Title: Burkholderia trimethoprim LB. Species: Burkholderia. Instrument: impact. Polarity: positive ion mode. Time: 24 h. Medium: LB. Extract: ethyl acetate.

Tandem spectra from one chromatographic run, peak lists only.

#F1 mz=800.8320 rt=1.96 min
strong (>30%): 280.097
medium (5-30%): 281.101 283.105 345.076 410.155 540.213 540.714 541.214
weak (<5%): 410.657

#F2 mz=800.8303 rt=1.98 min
strong (>30%): 280.097
medium (5-30%): 281.099 283.105 410.155 540.212 540.713 541.214
weak (<5%): 345.076 410.656

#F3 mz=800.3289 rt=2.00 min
strong (>30%): 280.097
medium (5-30%): 281.099 410.155 540.213 540.714
weak (<5%): 410.655 541.216

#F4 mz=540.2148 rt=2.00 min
strong (>30%): 280.097 283.105
medium (5-30%): 284.109 410.156
weak (<5%): 261.123 299.072 317.081 345.078 410.655

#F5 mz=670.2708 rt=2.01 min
strong (>30%): 280.097
medium (5-30%): 261.123 281.100 410.154 410.657 411.157 540.212
weak (<5%): 540.717

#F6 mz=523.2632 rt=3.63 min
strong (>30%): 313.125
medium (5-30%): 233.126 314.127 331.136
weak (<5%): 291.142

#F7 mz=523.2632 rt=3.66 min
strong (>30%): 313.127
medium (5-30%): 233.126 314.129 331.136
weak (<5%): 311.067

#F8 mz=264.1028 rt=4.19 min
strong (>30%): 264.105
medium (5-30%): 70.065 91.054 219.091

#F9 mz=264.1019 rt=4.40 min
strong (>30%): 264.102

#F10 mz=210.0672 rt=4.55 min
strong (>30%): 70.064 72.081 86.096 98.060 138.127 154.074 183.149
medium (5-30%): 91.053

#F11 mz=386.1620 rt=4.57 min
strong (>30%): 264.102
medium (5-30%): 120.080 228.079 245.127 265.104 283.075 301.085
weak (<5%): 70.065 91.055 319.097

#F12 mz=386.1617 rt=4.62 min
strong (>30%): 264.102
medium (5-30%): 120.081 245.128 265.104 283.075 301.086
weak (<5%): 217.131 319.097

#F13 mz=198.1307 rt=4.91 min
strong (>30%): 70.065 72.080 98.060 124.112 131.067 154.074 158.081 169.133 182.083 198.130

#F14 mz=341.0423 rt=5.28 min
strong (>30%): 325.012 339.044 341.043
medium (5-30%): 123.066 137.070 187.097 215.093 216.100 231.088 297.018 323.014 324.017 326.017

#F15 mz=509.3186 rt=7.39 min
strong (>30%): 250.141 282.168
medium (5-30%): 283.171
weak (<5%): 251.144

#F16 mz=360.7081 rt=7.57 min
strong (>30%): 247.133 256.139 360.709
medium (5-30%): 248.134 257.140 266.108 284.118 302.129
weak (<5%): 152.001 225.138 243.149

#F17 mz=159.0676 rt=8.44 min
strong (>30%): 130.065 159.068
medium (5-30%): 92.050 120.044 131.070

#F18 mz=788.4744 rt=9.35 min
strong (>30%): 278.151
medium (5-30%): 279.154 533.313 534.317
weak (<5%): 296.162

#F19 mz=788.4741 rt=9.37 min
strong (>30%): 278.151
medium (5-30%): 279.154 533.313 534.317
weak (<5%): 296.163

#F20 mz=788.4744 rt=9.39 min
strong (>30%): 278.151
medium (5-30%): 279.155 533.314 534.318

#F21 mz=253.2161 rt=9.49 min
strong (>30%): 173.083
medium (5-30%): 144.080 172.075 184.075 186.090 198.091
weak (<5%): 130.064 200.106 212.106

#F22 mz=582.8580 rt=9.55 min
strong (>30%): 395.232 395.734 404.237 582.857
medium (5-30%): 396.235 404.740
weak (<5%): 376.258 405.241

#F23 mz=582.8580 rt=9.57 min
strong (>30%): 395.232 395.733 404.237 582.857
medium (5-30%): 396.235 404.739 405.240
weak (<5%): 376.259 396.736

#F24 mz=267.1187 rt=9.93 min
strong (>30%): 159.067
medium (5-30%): 119.049 160.076 172.075 173.083 184.076 186.091 198.091 224.236
weak (<5%): 158.060 185.084 199.100 200.107

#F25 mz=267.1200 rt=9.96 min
strong (>30%): 159.067
medium (5-30%): 158.059 172.075 184.075 185.083 186.090 198.091
weak (<5%): 160.075 173.083 199.099

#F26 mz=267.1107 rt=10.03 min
strong (>30%): 159.068
medium (5-30%): 158.060 172.075 173.083 184.075 186.091 198.091 199.101

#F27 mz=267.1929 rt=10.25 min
strong (>30%): 159.068 173.083
medium (5-30%): 144.081 158.060 172.076 184.075 185.083 186.091 198.092 199.099 200.107
weak (<5%): 119.049 130.064 160.076 212.108 267.193

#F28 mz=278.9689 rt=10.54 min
strong (>30%): 173.084 197.084 198.091 224.108
medium (5-30%): 144.081 184.075 196.074 210.092

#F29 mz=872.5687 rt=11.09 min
strong (>30%): 306.182
medium (5-30%): 307.185 589.375 590.377
weak (<5%): 324.193

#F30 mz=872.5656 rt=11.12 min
strong (>30%): 306.182
medium (5-30%): 307.186 589.375 590.379
weak (<5%): 324.195

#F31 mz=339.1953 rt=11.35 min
strong (>30%): 95.085 120.081 155.144 166.087 210.117 228.129 246.138 255.116 314.181

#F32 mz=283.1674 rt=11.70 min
strong (>30%): 173.083
medium (5-30%): 144.081 172.075 174.088 184.075 186.091 187.098 198.090 200.107
weak (<5%): 199.097 212.108

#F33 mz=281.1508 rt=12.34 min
strong (>30%): 281.150
medium (5-30%): 173.083
weak (<5%): 186.091

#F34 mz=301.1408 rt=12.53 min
strong (>30%): 301.140
weak (<5%): 173.084

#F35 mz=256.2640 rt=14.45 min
strong (>30%): 256.264
medium (5-30%): 88.076 102.092 173.084 184.076 198.091

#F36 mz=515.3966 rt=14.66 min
strong (>30%): 231.143 350.258 350.759 515.396
medium (5-30%): 112.028 131.002 223.049 295.194 313.205 351.261 387.242
weak (<5%): 85.101 95.085 296.198 313.274 331.216 388.246 405.251

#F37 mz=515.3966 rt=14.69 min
strong (>30%): 231.143 350.257 350.759 515.395
medium (5-30%): 112.028 131.001 223.049 295.194 313.205 331.215 351.260 387.241
weak (<5%): 85.101 95.085 240.148 313.272

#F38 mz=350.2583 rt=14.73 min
strong (>30%): 131.002 295.195 350.257
medium (5-30%): 95.085 112.028 223.049 231.142 239.236 313.205 331.214

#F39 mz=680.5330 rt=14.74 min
strong (>30%): 115.087 350.258 353.266 515.395
medium (5-30%): 231.142 350.759 351.263 351.300 352.285 354.269 369.311 515.897 516.399
weak (<5%): 70.066 116.071 333.291 370.314

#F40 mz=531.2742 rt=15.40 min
strong (>30%): 119.086
medium (5-30%): 120.088 133.065 263.129 531.274
weak (<5%): 91.055
